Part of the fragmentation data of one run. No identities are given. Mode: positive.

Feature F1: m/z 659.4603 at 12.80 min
223.1457 : 0.11; 269.1459 : 0.36; 283.2649 : 0.21; 353.2086 : 0.40; 465.3427 : 0.25; 487.3116 : 0.28; 547.3462 : 0.16; 551.3298 : 0.17; 577.4689 : 0.22; 578.4473 : 0.11; 599.4412 : 0.80; 600.4410 : 0.31; 601.4222 : 0.15; 607.3878 : 0.12; 656.4719 : 0.11; 657.3550 : 0.15; 657.4788 : 0.40; 659.4625 : 1.00

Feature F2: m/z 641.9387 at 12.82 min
99.0802 : 0.06; 133.0868 : 0.04; 175.1358 : 0.09; 233.1732 : 0.11; 281.1333 : 0.07; 313.1989 : 0.05; 331.2109 : 0.05; 371.2404 : 0.06; 389.2519 : 0.14; 447.2920 : 0.17; 448.2944 : 0.07; 503.3151 : 0.05; 505.3331 : 0.20; 506.3340 : 0.06; 563.3813 : 0.06; 621.4155 : 0.08; 640.4183 : 0.05; 641.9366 : 1.00

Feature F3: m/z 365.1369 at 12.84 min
137.0914 : 0.04; 164.9969 : 0.05; 192.1350 : 0.04; 193.0810 : 0.11; 235.0832 : 0.04; 243.0883 : 0.08; 244.0918 : 0.04; 259.1229 : 0.05; 275.1608 : 0.04; 277.1447 : 0.06; 278.1167 : 0.04; 308.3409 : 0.04; 309.1670 : 0.07; 330.6798 : 0.04; 335.1403 : 0.05; 363.1754 : 0.05; 363.2310 : 0.04; 365.1342 : 1.00

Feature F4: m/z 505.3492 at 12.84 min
95.0464 : 0.03; 149.0166 : 0.03; 182.1361 : 0.03; 229.1233 : 0.03; 233.1529 : 0.03; 243.1227 : 0.03; 316.1955 : 0.03; 337.1078 : 0.03; 445.3317 : 0.06; 447.3341 : 0.05; 457.2684 : 0.05; 461.2893 : 0.04; 462.2683 : 0.03; 485.3348 : 0.04; 502.3218 : 0.17; 503.2781 : 0.05; 503.3407 : 0.05; 505.3471 : 1.00

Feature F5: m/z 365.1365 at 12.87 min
121.0635 : 0.04; 131.0069 : 0.04; 151.1129 : 0.05; 164.9874 : 0.04; 166.0911 : 0.04; 176.0754 : 0.04; 196.0567 : 0.07; 208.1301 : 0.04; 217.1931 : 0.04; 223.0997 : 0.04; 243.0979 : 0.11; 247.1705 : 0.04; 305.1043 : 0.04; 306.1382 : 0.05; 321.3084 : 0.04; 322.1787 : 0.05; 363.1555 : 0.04; 365.1367 : 1.00

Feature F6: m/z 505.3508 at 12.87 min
153.1233 : 0.04; 164.1210 : 0.04; 165.0552 : 0.04; 232.9954 : 0.03; 263.1155 : 0.04; 295.0458 : 0.04; 385.2992 : 0.04; 387.3039 : 0.05; 393.3050 : 0.03; 444.3044 : 0.03; 445.3423 : 0.05; 447.3890 : 0.04; 502.3294 : 0.14; 502.4453 : 0.05; 503.3075 : 0.08; 503.3539 : 0.05; 503.4165 : 0.06; 505.3531 : 1.00

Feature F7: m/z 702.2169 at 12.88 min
167.0580 : 0.12; 223.0630 : 0.66; 225.0430 : 0.35; 281.0507 : 0.12; 285.0097 : 0.34; 299.0612 : 0.70; 300.0595 : 0.13; 301.0572 : 0.11; 341.0182 : 0.12; 355.0695 : 1.00; 356.0686 : 0.33; 357.0687 : 0.21; 359.0282 : 0.55; 360.0238 : 0.21; 361.0274 : 0.13; 371.1005 : 0.25; 373.0855 : 0.13; 429.0833 : 0.18

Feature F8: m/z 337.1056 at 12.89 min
97.0595 : 0.06; 99.0484 : 0.06; 121.1055 : 0.07; 123.0806 : 0.12; 134.0930 : 0.16; 134.1140 : 0.06; 134.1348 : 0.06; 165.0867 : 0.06; 221.1477 : 0.06; 224.1270 : 0.12; 266.1896 : 0.21; 279.1319 : 0.07; 279.1755 : 0.07; 296.3424 : 0.06; 301.1942 : 0.06; 335.2197 : 0.10; 335.3383 : 0.06; 337.1038 : 1.00

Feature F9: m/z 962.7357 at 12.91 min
101.0969 : 0.06; 115.1108 : 0.44; 116.1160 : 0.12; 117.0918 : 0.22; 123.0417 : 0.05; 173.1546 : 1.00; 231.1959 : 0.17; 232.2025 : 0.06; 233.1746 : 0.08; 249.2160 : 0.07; 275.0926 : 0.06; 459.2339 : 0.05; 679.6882 : 0.05; 905.6097 : 0.05; 959.5953 : 0.09; 959.6476 : 0.08; 960.6384 : 0.10; 962.7333 : 0.45

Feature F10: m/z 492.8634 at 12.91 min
173.1549 : 0.57; 203.1752 : 0.38; 235.1126 : 0.42; 261.0720 : 0.46; 289.2317 : 0.37; 291.0946 : 0.41; 311.2154 : 0.58; 337.1082 : 0.47; 371.2516 : 0.43; 375.2761 : 0.38; 392.2972 : 0.38; 425.3305 : 0.51; 426.3517 : 0.41; 447.3188 : 0.62; 457.2704 : 0.47; 473.3841 : 0.50; 487.3299 : 0.57; 490.3587 : 1.00

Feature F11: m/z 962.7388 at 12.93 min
96.0896 : 0.06; 101.0956 : 0.07; 115.1107 : 0.31; 117.0922 : 0.18; 173.1527 : 1.00; 174.1584 : 0.13; 227.1773 : 0.06; 231.1976 : 0.16; 233.1695 : 0.17; 234.1864 : 0.06; 289.2406 : 0.14; 349.2583 : 0.07; 354.1916 : 0.06; 902.1234 : 0.07; 932.6494 : 0.09; 959.6348 : 0.11; 960.6172 : 0.10; 962.7421 : 0.50

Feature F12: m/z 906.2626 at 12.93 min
167.0553 : 0.28; 221.0841 : 0.13; 225.0434 : 0.25; 239.0944 : 0.63; 240.0964 : 0.23; 281.0525 : 0.13; 299.0605 : 0.50; 300.0631 : 0.12; 355.0692 : 1.00; 356.0706 : 0.24; 357.0679 : 0.17; 359.0297 : 0.53; 360.0305 : 0.19; 373.0802 : 0.12; 415.0367 : 0.16; 429.0875 : 0.75; 430.0888 : 0.27; 431.0848 : 0.14

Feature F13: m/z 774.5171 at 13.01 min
113.0608 : 0.05; 262.2575 : 0.07; 263.2560 : 0.05; 270.2415 : 0.10; 285.0096 : 0.05; 288.2545 : 0.07; 306.1692 : 0.07; 334.1646 : 0.10; 352.1756 : 0.08; 355.0733 : 0.11; 371.0990 : 0.07; 602.3666 : 0.05; 662.3817 : 0.07; 712.4865 : 0.07; 714.4935 : 0.22; 715.5018 : 0.05; 772.5297 : 0.07; 774.5076 : 1.00

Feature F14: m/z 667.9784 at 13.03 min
117.0906 : 0.38; 137.1059 : 0.19; 157.1225 : 0.14; 175.1325 : 1.00; 186.1227 : 0.28; 233.1750 : 0.43; 291.2202 : 0.18; 294.1350 : 0.18; 331.2135 : 0.16; 389.2544 : 0.26; 447.2939 : 0.58; 503.3229 : 0.18; 505.3358 : 0.41; 563.3790 : 0.23; 605.4450 : 0.14; 621.4103 : 0.14; 665.4619 : 0.56; 666.4630 : 0.16

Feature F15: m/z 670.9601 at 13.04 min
117.0913 : 0.10; 175.1332 : 0.10; 186.1201 : 0.08; 215.1453 : 0.06; 233.1782 : 0.09; 294.1266 : 0.07; 313.2005 : 0.07; 389.2546 : 0.15; 390.2541 : 0.08; 429.2836 : 0.06; 447.2984 : 0.22; 448.2930 : 0.07; 505.3293 : 0.15; 563.3761 : 0.10; 564.3773 : 0.06; 621.4176 : 0.11; 669.4291 : 0.06; 670.9557 : 1.00

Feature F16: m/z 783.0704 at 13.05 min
115.1097 : 0.19; 117.0919 : 0.13; 173.1535 : 1.00; 174.1579 : 0.12; 175.1362 : 0.22; 214.1528 : 0.09; 215.1611 : 0.10; 231.1983 : 0.45; 233.1779 : 0.13; 243.1755 : 0.15; 249.2081 : 0.16; 308.2517 : 0.09; 337.1035 : 0.10; 429.2769 : 0.17; 779.5235 : 0.53; 780.5016 : 0.29; 781.5465 : 0.19; 783.0686 : 0.13

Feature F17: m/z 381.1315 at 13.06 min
123.0409 : 0.08; 128.1071 : 0.07; 139.1189 : 0.04; 157.1447 : 0.04; 164.1082 : 0.05; 165.0748 : 0.05; 178.1242 : 0.05; 180.1058 : 0.09; 182.1170 : 0.06; 189.1617 : 0.04; 194.0779 : 0.06; 234.1152 : 0.05; 265.1086 : 0.04; 279.1728 : 0.07; 291.1822 : 0.05; 336.2252 : 0.27; 379.3329 : 0.05; 381.1320 : 1.00

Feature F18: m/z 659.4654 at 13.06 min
113.0549 : 0.05; 135.1193 : 0.07; 159.1372 : 0.05; 239.0920 : 0.05; 291.2173 : 0.05; 319.1483 : 0.06; 337.1022 : 0.10; 447.2896 : 0.06; 543.3320 : 0.05; 563.3868 : 0.06; 577.4484 : 0.06; 578.4661 : 0.08; 599.4374 : 0.18; 601.4732 : 0.05; 621.4459 : 0.06; 657.4510 : 0.11; 657.5156 : 0.07; 659.4626 : 1.00

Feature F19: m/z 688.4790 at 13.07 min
147.0024 : 0.04; 244.1360 : 0.07; 290.1353 : 0.05; 291.1452 : 0.04; 308.1467 : 0.14; 309.1523 : 0.05; 309.2771 : 0.11; 310.2697 : 0.04; 516.3283 : 0.07; 517.3312 : 0.04; 576.3417 : 0.08; 628.4535 : 0.17; 629.4527 : 0.12; 631.4125 : 0.05; 685.4357 : 0.23; 686.4454 : 0.24; 686.5483 : 0.04; 688.4760 : 1.00

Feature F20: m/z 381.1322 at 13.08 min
173.0616 : 0.03; 180.1087 : 0.09; 209.0731 : 0.06; 213.1257 : 0.04; 223.1027 : 0.03; 225.1660 : 0.05; 234.1093 : 0.07; 235.1110 : 0.04; 235.1441 : 0.04; 250.1379 : 0.05; 263.1372 : 0.07; 279.1667 : 0.10; 291.1683 : 0.20; 293.1291 : 0.03; 336.2297 : 0.22; 341.0575 : 0.03; 379.1771 : 0.05; 381.1333 : 1.00

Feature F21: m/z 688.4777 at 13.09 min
133.0886 : 0.04; 244.1348 : 0.04; 245.1343 : 0.04; 251.0825 : 0.04; 262.1384 : 0.05; 280.1508 : 0.05; 294.2075 : 0.04; 308.1488 : 0.18; 309.1512 : 0.05; 309.2803 : 0.11; 516.3257 : 0.06; 576.3486 : 0.11; 628.4564 : 0.19; 629.4609 : 0.05; 631.4249 : 0.09; 685.4398 : 0.26; 686.4454 : 0.29; 688.4742 : 1.00

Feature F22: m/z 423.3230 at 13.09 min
112.0753 : 0.07; 115.0818 : 0.04; 171.0142 : 0.05; 193.1016 : 0.05; 249.1084 : 0.04; 279.7121 : 0.05; 294.0693 : 0.05; 295.1587 : 0.05; 311.2014 : 0.05; 321.1431 : 0.06; 363.1516 : 0.04; 364.2215 : 0.05; 365.1216 : 0.05; 366.1408 : 0.05; 378.2371 : 0.09; 386.2714 : 0.04; 421.2101 : 0.08; 423.3202 : 1.00

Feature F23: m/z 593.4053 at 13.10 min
185.0817 : 0.09; 213.0746 : 0.32; 214.0791 : 0.07; 279.1457 : 0.05; 309.3249 : 0.05; 310.3091 : 0.13; 311.3169 : 0.05; 337.1037 : 0.04; 365.1479 : 0.05; 421.2815 : 0.05; 480.2683 : 0.04; 481.2917 : 0.11; 533.3788 : 0.14; 559.3709 : 0.09; 590.4204 : 0.05; 591.3315 : 0.04; 591.3829 : 0.20; 593.4049 : 1.00

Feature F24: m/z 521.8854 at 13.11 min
117.0896 : 0.43; 119.0910 : 0.40; 122.0293 : 0.33; 123.0426 : 0.34; 127.0762 : 0.33; 136.1082 : 0.39; 173.1542 : 1.00; 179.0627 : 0.38; 185.0840 : 0.33; 233.1085 : 0.43; 291.1535 : 0.43; 329.1770 : 0.49; 349.2099 : 0.36; 391.2514 : 0.38; 427.3013 : 0.38; 519.3162 : 0.50; 519.3683 : 0.85; 520.3679 : 0.59

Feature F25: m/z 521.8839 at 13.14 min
99.1239 : 0.13; 115.1116 : 0.26; 117.0914 : 0.12; 169.0107 : 0.12; 173.1524 : 1.00; 174.1517 : 0.22; 175.1329 : 0.16; 179.0678 : 0.13; 232.1957 : 0.12; 268.1281 : 0.12; 337.0997 : 0.19; 345.2327 : 0.12; 371.2439 : 0.24; 427.3075 : 0.17; 429.2799 : 0.25; 505.3375 : 0.15; 519.3083 : 0.14; 519.3956 : 0.44

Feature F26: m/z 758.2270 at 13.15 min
167.0554 : 0.34; 225.0396 : 0.27; 239.0981 : 0.18; 281.0505 : 0.22; 299.0607 : 1.00; 300.0632 : 0.22; 301.0598 : 0.14; 341.0182 : 0.18; 355.0705 : 0.27; 359.0276 : 0.49; 360.0270 : 0.23; 361.0278 : 0.11; 415.0314 : 0.22; 416.0268 : 0.08; 417.0378 : 0.11; 429.0880 : 0.21; 430.0945 : 0.11; 503.1029 : 0.11

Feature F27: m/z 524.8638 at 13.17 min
119.0867 : 0.03; 133.0845 : 0.04; 151.1063 : 0.03; 173.1533 : 0.04; 177.1098 : 0.05; 209.0784 : 0.03; 237.1118 : 0.04; 303.2296 : 0.02; 371.2420 : 0.04; 381.2800 : 0.03; 445.3210 : 0.04; 469.2278 : 0.02; 486.3502 : 0.03; 487.3391 : 0.05; 504.3573 : 0.02; 522.3830 : 0.03; 523.2867 : 0.06; 524.8624 : 1.00

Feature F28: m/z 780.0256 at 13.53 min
117.0902 : 0.18; 131.0703 : 0.16; 133.0859 : 1.00; 144.0753 : 0.47; 161.1135 : 0.13; 166.0910 : 0.40; 177.1119 : 0.99; 188.1028 : 0.47; 199.1253 : 0.16; 210.1157 : 0.36; 221.1381 : 0.62; 232.1299 : 0.15; 313.3107 : 0.24; 357.3359 : 0.24; 377.2133 : 0.23; 777.5453 : 0.31; 778.0414 : 0.21; 780.0208 : 0.65

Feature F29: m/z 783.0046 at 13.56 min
117.0914 : 0.03; 133.0858 : 0.15; 144.0765 : 0.04; 166.0907 : 0.10; 177.1121 : 0.16; 188.1038 : 0.08; 210.1190 : 0.05; 232.1307 : 0.04; 254.1407 : 0.04; 283.1704 : 0.04; 313.3045 : 0.03; 333.1887 : 0.03; 377.2097 : 0.04; 421.2367 : 0.03; 780.0210 : 0.10; 780.5242 : 0.15; 781.0256 : 0.09; 783.0020 : 1.00

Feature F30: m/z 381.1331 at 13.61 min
112.0771 : 0.05; 166.0891 : 0.05; 177.1127 : 0.06; 180.1008 : 0.07; 195.0585 : 0.04; 225.1575 : 0.04; 232.0792 : 0.05; 234.1162 : 0.04; 237.1148 : 0.08; 244.0256 : 0.04; 250.1452 : 0.05; 251.0783 : 0.04; 261.1637 : 0.04; 291.1761 : 0.08; 319.1823 : 0.05; 336.2256 : 0.07; 345.2329 : 0.04; 381.1354 : 1.00

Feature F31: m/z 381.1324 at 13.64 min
114.0699 : 0.04; 121.0638 : 0.05; 163.0742 : 0.03; 178.0908 : 0.04; 180.1062 : 0.05; 183.0992 : 0.04; 195.0626 : 0.05; 206.1166 : 0.05; 209.0714 : 0.04; 234.1139 : 0.04; 259.0986 : 0.04; 291.1653 : 0.12; 295.2072 : 0.04; 321.1676 : 0.04; 336.2266 : 0.11; 336.3137 : 0.05; 337.2328 : 0.07; 381.1312 : 1.00

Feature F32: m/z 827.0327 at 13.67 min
117.0919 : 0.04; 133.0856 : 0.19; 144.0773 : 0.10; 166.0910 : 0.10; 177.1138 : 0.20; 188.1033 : 0.10; 210.1170 : 0.07; 221.1385 : 0.04; 232.1382 : 0.04; 254.1519 : 0.04; 265.1649 : 0.04; 300.2223 : 0.04; 344.2632 : 0.04; 377.2147 : 0.04; 824.0502 : 0.08; 824.5551 : 0.22; 825.0521 : 0.06; 827.0278 : 1.00

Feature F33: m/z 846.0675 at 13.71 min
117.0909 : 0.17; 131.0707 : 0.14; 133.0867 : 1.00; 144.0768 : 0.25; 166.0893 : 0.42; 177.1118 : 0.51; 188.1038 : 0.37; 210.1158 : 0.10; 221.1384 : 0.22; 254.1430 : 0.18; 283.1780 : 0.10; 311.2943 : 0.17; 313.3176 : 0.13; 353.2274 : 0.11; 357.3336 : 0.15; 843.5861 : 0.28; 844.0888 : 0.14; 846.0612 : 0.48

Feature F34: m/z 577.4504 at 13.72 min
111.0713 : 0.10; 115.1120 : 0.43; 117.0901 : 0.20; 157.1203 : 0.11; 173.1535 : 1.00; 175.1357 : 0.19; 176.1364 : 0.10; 178.1198 : 0.11; 231.1968 : 0.40; 289.2343 : 0.14; 317.1716 : 0.16; 318.1775 : 0.19; 427.3047 : 0.14; 558.6677 : 0.12; 574.4364 : 0.14; 575.3875 : 0.22; 575.4342 : 0.22; 575.8793 : 0.20

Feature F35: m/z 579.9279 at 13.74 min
115.1127 : 0.28; 117.0892 : 0.33; 173.1533 : 1.00; 174.1561 : 0.15; 175.1303 : 0.24; 177.1096 : 0.37; 231.1909 : 0.23; 233.1722 : 0.16; 265.1708 : 0.19; 289.2284 : 0.14; 311.2220 : 0.21; 371.2423 : 0.23; 389.2495 : 0.14; 487.3722 : 0.12; 545.3555 : 0.13; 577.3728 : 0.25; 577.4861 : 0.13; 578.3848 : 0.15

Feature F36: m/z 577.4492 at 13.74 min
115.1102 : 0.45; 117.0917 : 0.21; 173.1545 : 1.00; 174.1578 : 0.11; 175.1336 : 0.12; 231.1922 : 0.27; 233.1743 : 0.33; 290.2366 : 0.12; 311.2204 : 0.11; 429.2734 : 0.11; 487.3205 : 0.19; 509.3897 : 0.11; 559.0157 : 0.14; 574.0375 : 0.11; 575.3736 : 0.11; 575.4337 : 0.22; 575.8652 : 0.13; 577.4548 : 0.15

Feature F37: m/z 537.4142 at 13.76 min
124.0863 : 0.02; 195.0983 : 0.02; 197.1157 : 0.02; 211.1000 : 0.02; 245.1133 : 0.02; 255.1567 : 0.10; 255.2318 : 0.02; 256.1739 : 0.02; 279.1514 : 0.03; 284.2728 : 0.02; 337.1040 : 0.03; 409.3235 : 0.02; 469.2705 : 0.02; 502.1806 : 0.02; 535.2150 : 0.02; 535.3116 : 0.02; 535.4227 : 0.02; 537.4110 : 1.00

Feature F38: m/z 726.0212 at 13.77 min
115.0733 : 0.30; 117.0905 : 1.00; 123.0424 : 0.36; 157.1148 : 0.50; 175.1331 : 0.98; 215.1514 : 0.29; 233.1717 : 0.66; 291.2158 : 0.55; 302.2070 : 0.45; 313.1974 : 0.33; 337.1128 : 0.42; 371.2302 : 0.39; 389.2499 : 0.68; 447.2921 : 0.48; 505.3293 : 0.37; 561.3582 : 0.30; 621.4257 : 0.44; 679.4727 : 0.58

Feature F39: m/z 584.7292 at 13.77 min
133.0874 : 0.05; 144.0758 : 0.03; 166.0919 : 0.06; 177.1123 : 0.07; 188.1040 : 0.06; 377.2168 : 0.04; 582.4022 : 0.92; 582.9034 : 1.00

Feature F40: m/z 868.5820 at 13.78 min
133.0859 : 0.97; 166.0886 : 0.58; 177.1116 : 1.00; 199.1267 : 0.27; 210.1157 : 0.45; 221.1391 : 0.51; 232.1346 : 0.25; 311.2931 : 0.46; 327.1948 : 0.37; 371.2261 : 0.26; 388.2818 : 0.28; 613.3558 : 0.27; 782.5063 : 0.32; 859.5512 : 0.28; 865.5874 : 0.52; 866.0923 : 0.67; 866.5814 : 0.25; 866.6247 : 0.40

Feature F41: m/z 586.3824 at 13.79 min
133.0857 : 0.15; 144.0758 : 0.09; 166.0936 : 0.08; 177.1125 : 0.20; 178.1161 : 0.09; 188.1037 : 0.17; 210.1185 : 0.10; 221.1424 : 0.09; 283.1774 : 0.13; 333.1865 : 0.30; 377.2103 : 0.15; 421.2369 : 0.10; 441.3140 : 0.10; 501.3450 : 0.07; 582.9047 : 1.00; 583.4050 : 0.95; 583.9086 : 0.29; 584.3993 : 0.15

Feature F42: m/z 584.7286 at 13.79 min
133.0872 : 0.08; 166.0885 : 0.03; 177.1119 : 0.09; 188.1057 : 0.04; 582.4022 : 1.00; 582.9047 : 0.76

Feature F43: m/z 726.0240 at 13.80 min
99.0805 : 0.31; 117.0912 : 0.98; 175.1347 : 1.00; 176.1392 : 0.28; 186.1262 : 0.75; 215.1456 : 0.43; 233.1779 : 0.58; 237.1084 : 0.29; 302.2066 : 0.35; 331.2105 : 0.42; 389.2527 : 0.50; 390.2558 : 0.30; 447.2905 : 0.82; 448.2995 : 0.38; 484.3484 : 0.28; 505.3349 : 0.94; 621.4174 : 0.44; 679.4628 : 0.30

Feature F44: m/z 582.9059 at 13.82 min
115.1138 : 0.03; 133.0864 : 0.07; 173.1524 : 0.09; 177.1132 : 0.04; 210.1265 : 0.02; 231.1955 : 0.02; 233.1271 : 0.02; 331.2126 : 0.02; 333.1891 : 0.02; 351.1664 : 0.02; 371.2423 : 0.02; 375.1961 : 0.03; 387.2645 : 0.02; 445.3152 : 0.03; 485.3446 : 0.02; 581.2825 : 0.02; 581.3208 : 0.02; 582.9031 : 1.00

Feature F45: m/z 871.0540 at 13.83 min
117.0903 : 0.05; 144.0772 : 0.15; 151.1351 : 0.05; 166.0920 : 0.12; 177.1133 : 0.06; 180.0895 : 0.05; 210.1180 : 0.20; 232.1277 : 0.05; 283.1824 : 0.05; 311.2929 : 0.06; 333.1855 : 0.06; 588.0336 : 0.05; 867.6057 : 0.05; 868.0712 : 0.20; 868.5641 : 0.26; 869.0740 : 0.07; 869.5512 : 0.09; 871.0557 : 1.00

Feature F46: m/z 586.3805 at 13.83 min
123.0405 : 0.12; 133.0889 : 0.34; 144.0744 : 0.22; 166.0866 : 0.14; 175.0257 : 0.09; 177.1147 : 0.35; 221.1391 : 0.25; 283.1690 : 0.12; 309.1560 : 0.13; 310.1642 : 0.09; 377.2199 : 0.09; 421.2500 : 0.11; 537.8091 : 0.09; 582.8511 : 0.10; 582.9048 : 1.00; 583.4028 : 0.83; 583.9075 : 0.22; 584.8769 : 0.09

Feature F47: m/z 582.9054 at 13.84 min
173.1543 : 0.04; 177.1141 : 0.04; 193.0824 : 0.03; 231.1924 : 0.05; 267.1350 : 0.03; 311.2220 : 0.02; 369.2589 : 0.02; 377.2194 : 0.03; 430.2858 : 0.03; 487.3222 : 0.03; 497.3365 : 0.02; 537.2406 : 0.02; 543.3871 : 0.03; 563.3795 : 0.03; 581.2360 : 0.02; 581.2816 : 0.03; 581.3127 : 0.03; 582.9011 : 1.00

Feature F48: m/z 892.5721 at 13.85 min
133.0855 : 0.11; 144.0755 : 0.04; 177.1104 : 0.09; 188.1056 : 0.05; 214.1491 : 0.03; 223.1283 : 0.04; 232.1312 : 0.05; 246.1421 : 0.04; 313.3034 : 0.03; 344.2549 : 0.04; 353.7590 : 0.03; 369.1808 : 0.03; 421.2379 : 0.04; 888.6213 : 0.04; 889.6445 : 0.08; 890.0856 : 0.16; 890.6176 : 0.07; 892.5593 : 1.00

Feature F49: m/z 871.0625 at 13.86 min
133.0858 : 0.13; 144.0771 : 0.11; 157.1215 : 0.07; 177.1129 : 0.07; 188.1041 : 0.11; 209.1281 : 0.06; 221.1423 : 0.06; 239.1526 : 0.08; 276.1521 : 0.06; 349.1763 : 0.08; 867.5016 : 0.07; 868.0680 : 0.15; 868.5738 : 0.36; 868.6639 : 0.07; 869.0772 : 0.13; 869.4657 : 0.08; 869.5423 : 0.12; 871.0540 : 1.00

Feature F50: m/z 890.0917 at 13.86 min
101.0740 : 0.18; 109.0995 : 0.18; 117.0909 : 0.30; 133.0847 : 0.53; 149.0637 : 0.25; 177.1117 : 0.90; 188.0998 : 0.42; 221.1380 : 0.24; 243.1528 : 0.22; 311.2956 : 0.16; 333.1893 : 0.16; 357.3452 : 0.23; 515.3587 : 0.16; 517.3857 : 0.20; 882.0810 : 0.23; 886.6667 : 0.17; 888.1047 : 0.31; 890.0861 : 1.00

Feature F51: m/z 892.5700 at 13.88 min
117.0939 : 0.07; 133.0847 : 0.08; 144.0813 : 0.07; 157.1174 : 0.05; 166.0865 : 0.08; 177.1139 : 0.19; 188.1099 : 0.05; 210.1140 : 0.07; 221.1420 : 0.05; 232.1223 : 0.07; 311.2917 : 0.07; 385.2614 : 0.05; 856.5728 : 0.05; 882.0745 : 0.07; 889.6472 : 0.07; 890.0823 : 0.15; 890.5967 : 0.10; 892.5614 : 1.00

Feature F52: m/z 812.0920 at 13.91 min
115.1119 : 0.41; 117.0900 : 0.24; 173.1555 : 1.00; 175.0990 : 0.19; 175.1291 : 0.23; 200.1206 : 0.37; 214.1578 : 0.48; 231.2022 : 0.43; 233.1796 : 0.41; 243.1695 : 0.23; 291.2171 : 0.17; 342.2003 : 0.16; 429.2730 : 0.19; 682.2734 : 0.19; 808.5703 : 0.18; 809.5487 : 0.20; 810.1169 : 0.18; 812.0912 : 0.38

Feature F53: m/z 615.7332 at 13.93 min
133.0847 : 1.00; 177.1107 : 0.90; 193.0806 : 0.41; 196.8598 : 0.28; 199.0948 : 0.27; 210.1208 : 0.33; 221.1402 : 0.28; 254.1409 : 0.40; 283.1727 : 0.47; 311.2913 : 0.27; 333.1846 : 0.79; 377.2124 : 0.39; 443.3112 : 0.33; 463.2599 : 0.26; 613.3417 : 0.38; 613.4166 : 0.57; 613.4720 : 0.53; 613.5676 : 0.28

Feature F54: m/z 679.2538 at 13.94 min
324.1468 : 0.06; 337.1037 : 0.34; 338.1070 : 0.09; 339.1252 : 0.05; 365.1374 : 1.00; 366.1409 : 0.23; 439.2074 : 0.04; 495.2637 : 0.04; 496.2753 : 0.06; 523.3608 : 0.05; 551.3263 : 0.07; 560.2441 : 0.04; 590.3848 : 0.04; 649.4046 : 0.06; 675.5287 : 0.04; 676.4465 : 0.04; 677.4150 : 0.12; 677.4932 : 0.07

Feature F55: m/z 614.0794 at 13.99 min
124.0798 : 0.11; 133.0871 : 0.29; 144.0798 : 0.11; 166.0955 : 0.11; 175.0969 : 0.10; 209.0790 : 0.10; 210.1203 : 0.12; 221.1331 : 0.13; 251.1378 : 0.10; 283.1743 : 0.10; 309.1923 : 0.12; 331.1772 : 0.12; 377.2214 : 0.15; 557.4130 : 0.10; 611.3128 : 0.17; 611.4206 : 1.00; 611.9214 : 0.54; 612.4202 : 0.35

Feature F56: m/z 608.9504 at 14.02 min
101.0707 : 0.43; 111.1168 : 0.67; 133.0879 : 0.44; 164.9946 : 0.37; 173.1546 : 1.00; 221.0435 : 0.48; 231.1889 : 0.44; 251.0245 : 0.37; 295.1563 : 0.42; 297.1281 : 0.38; 337.0950 : 0.37; 365.1443 : 0.37; 371.2460 : 0.37; 489.3167 : 0.47; 550.3480 : 0.36; 605.4307 : 0.49; 606.3839 : 0.82; 607.3929 : 0.51

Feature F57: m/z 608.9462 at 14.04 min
115.1113 : 0.75; 117.0921 : 0.49; 173.1537 : 1.00; 185.1301 : 0.47; 218.9172 : 0.33; 226.9539 : 0.42; 231.1934 : 0.92; 319.1481 : 0.38; 337.0970 : 0.52; 485.3422 : 0.34; 487.3325 : 0.61; 489.3400 : 0.55; 490.3273 : 0.46; 543.3776 : 0.40; 547.4440 : 0.34; 606.4221 : 0.56; 606.5133 : 0.34; 607.3997 : 0.73

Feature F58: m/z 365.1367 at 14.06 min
104.9927 : 0.06; 131.0060 : 0.04; 158.9673 : 0.09; 176.0603 : 0.05; 192.9828 : 0.05; 204.9948 : 0.05; 217.1270 : 0.04; 230.1354 : 0.05; 238.0633 : 0.04; 243.1041 : 0.20; 244.1023 : 0.09; 293.1346 : 0.07; 295.1480 : 0.05; 297.1076 : 0.04; 305.1237 : 0.05; 310.1709 : 0.05; 363.1581 : 0.10; 365.1346 : 1.00

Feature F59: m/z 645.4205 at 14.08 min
133.0870 : 1.00; 144.0780 : 0.48; 166.0934 : 0.61; 177.1152 : 0.39; 188.1033 : 0.67; 199.1255 : 0.26; 210.1158 : 0.62; 216.9220 : 0.36; 221.1420 : 0.44; 232.1321 : 0.32; 309.1969 : 0.27; 311.2926 : 0.45; 333.1898 : 0.47; 377.2115 : 0.31; 421.2455 : 0.37; 611.4243 : 0.43; 612.4371 : 0.28; 643.4586 : 0.49

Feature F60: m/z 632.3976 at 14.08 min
133.0856 : 0.12; 158.9668 : 0.09; 166.0883 : 0.09; 177.1136 : 0.17; 188.1048 : 0.13; 226.9529 : 0.19; 232.1307 : 0.11; 276.1493 : 0.10; 289.1543 : 0.09; 333.1843 : 0.13; 430.9079 : 0.10; 628.4522 : 0.09; 628.7803 : 0.12; 628.9566 : 0.24; 629.1056 : 0.12; 629.4511 : 0.16; 629.4958 : 0.09; 632.3966 : 1.00

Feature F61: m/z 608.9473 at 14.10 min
115.1119 : 0.46; 117.0902 : 0.49; 173.1533 : 1.00; 174.1589 : 0.22; 185.1347 : 0.40; 200.9560 : 0.26; 216.9243 : 0.47; 231.1953 : 0.80; 232.2002 : 0.26; 289.2316 : 0.48; 301.2124 : 0.27; 371.2402 : 0.51; 429.2796 : 0.45; 485.3426 : 0.25; 487.3237 : 0.23; 561.3905 : 0.45; 588.0335 : 0.36; 606.3917 : 0.42

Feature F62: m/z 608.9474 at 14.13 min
115.1112 : 0.23; 117.0932 : 0.13; 173.1538 : 1.00; 185.1300 : 0.21; 186.1331 : 0.12; 214.1574 : 0.12; 216.9223 : 0.13; 226.9476 : 0.22; 231.1932 : 0.25; 337.1020 : 0.21; 369.2635 : 0.13; 371.2367 : 0.16; 429.2819 : 0.18; 505.3385 : 0.15; 543.3885 : 0.16; 588.3644 : 0.23; 606.3852 : 0.15; 606.8889 : 0.16

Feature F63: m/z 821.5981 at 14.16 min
216.9236 : 0.01; 226.9501 : 0.02; 352.8966 : 0.01; 819.5793 : 0.01; 821.5952 : 1.00

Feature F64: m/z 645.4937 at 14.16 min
133.0865 : 0.01; 177.1172 : 0.01; 188.1050 : 0.01; 421.2422 : 0.01; 602.7067 : 0.01; 611.4246 : 0.04; 611.9257 : 0.03; 612.4252 : 0.01; 643.4754 : 0.01; 645.4902 : 1.00

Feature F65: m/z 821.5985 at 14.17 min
216.9201 : 0.01; 218.9176 : 0.01; 226.9520 : 0.02; 821.5959 : 1.00

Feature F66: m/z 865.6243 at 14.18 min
226.9529 : 0.01; 865.6227 : 1.00

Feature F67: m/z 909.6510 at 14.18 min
226.9501 : 0.05; 362.9262 : 0.02; 430.9175 : 0.02; 498.8951 : 0.01; 909.6483 : 1.00

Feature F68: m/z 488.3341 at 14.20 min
133.0865 : 0.01; 158.9638 : 0.04; 188.1022 : 0.01; 216.9206 : 0.03; 226.9510 : 0.02; 377.2128 : 0.01; 481.2581 : 0.01; 482.2690 : 0.01; 485.3551 : 0.01; 486.3729 : 0.01; 488.3322 : 1.00

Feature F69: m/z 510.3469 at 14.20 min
133.0855 : 0.01; 377.2110 : 0.01; 510.3454 : 1.00

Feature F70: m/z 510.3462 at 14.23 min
133.0853 : 0.01; 144.0788 : 0.01; 158.9657 : 0.01; 166.0859 : 0.01; 177.1152 : 0.03; 210.1139 : 0.01; 217.1026 : 0.01; 226.9524 : 0.01; 333.1908 : 0.01; 421.2403 : 0.01; 437.2336 : 0.01; 481.2644 : 0.02; 482.2581 : 0.02; 510.3440 : 1.00

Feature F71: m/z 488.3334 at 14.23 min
133.0816 : 0.02; 155.1064 : 0.02; 158.9639 : 0.07; 177.1107 : 0.03; 188.1028 : 0.02; 216.9215 : 0.08; 217.0988 : 0.02; 221.1320 : 0.03; 226.9521 : 0.09; 333.1877 : 0.02; 421.2437 : 0.03; 444.3472 : 0.23; 445.3510 : 0.07; 446.3551 : 0.02; 481.2661 : 0.03; 483.2757 : 0.02; 485.3568 : 0.03; 488.3313 : 1.00

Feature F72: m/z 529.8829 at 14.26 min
133.0866 : 1.00; 144.0765 : 0.21; 166.0921 : 0.11; 175.0956 : 0.12; 177.1113 : 0.76; 188.0975 : 0.14; 210.1186 : 0.21; 221.1371 : 0.26; 232.1296 : 0.11; 239.1482 : 0.12; 283.1781 : 0.17; 289.1605 : 0.11; 333.1881 : 0.20; 377.2121 : 0.37; 421.2381 : 0.25; 469.3528 : 0.10; 525.2868 : 0.34; 526.2894 : 0.16

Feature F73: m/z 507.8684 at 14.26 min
124.0809 : 0.15; 133.0857 : 0.47; 144.0753 : 0.41; 166.0872 : 0.21; 175.0969 : 0.15; 177.1111 : 1.00; 221.1401 : 0.18; 239.1502 : 0.11; 327.2036 : 0.11; 333.1899 : 0.11; 377.2141 : 0.23; 421.2365 : 0.29; 437.2389 : 0.13; 443.2932 : 0.12; 444.3467 : 0.17; 457.3170 : 0.21; 465.2652 : 0.12; 481.2612 : 0.24

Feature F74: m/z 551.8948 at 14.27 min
133.0861 : 1.00; 144.0786 : 0.12; 166.0902 : 0.29; 175.0971 : 0.14; 177.1112 : 0.68; 188.1001 : 0.40; 210.1127 : 0.16; 221.1378 : 0.27; 265.1610 : 0.13; 283.1752 : 0.28; 289.1674 : 0.15; 327.2013 : 0.13; 377.2097 : 0.22; 419.2201 : 0.13; 421.2407 : 0.19; 441.3160 : 0.15; 525.2888 : 0.31; 549.3331 : 0.14

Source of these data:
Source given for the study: Colostethus panamansis
Instrument: maXis
Study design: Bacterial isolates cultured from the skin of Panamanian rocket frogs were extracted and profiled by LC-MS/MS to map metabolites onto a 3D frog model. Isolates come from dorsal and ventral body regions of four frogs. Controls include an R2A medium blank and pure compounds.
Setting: dorsal skin
Medium: R2A broth
Extract: ethyl acetate
Title: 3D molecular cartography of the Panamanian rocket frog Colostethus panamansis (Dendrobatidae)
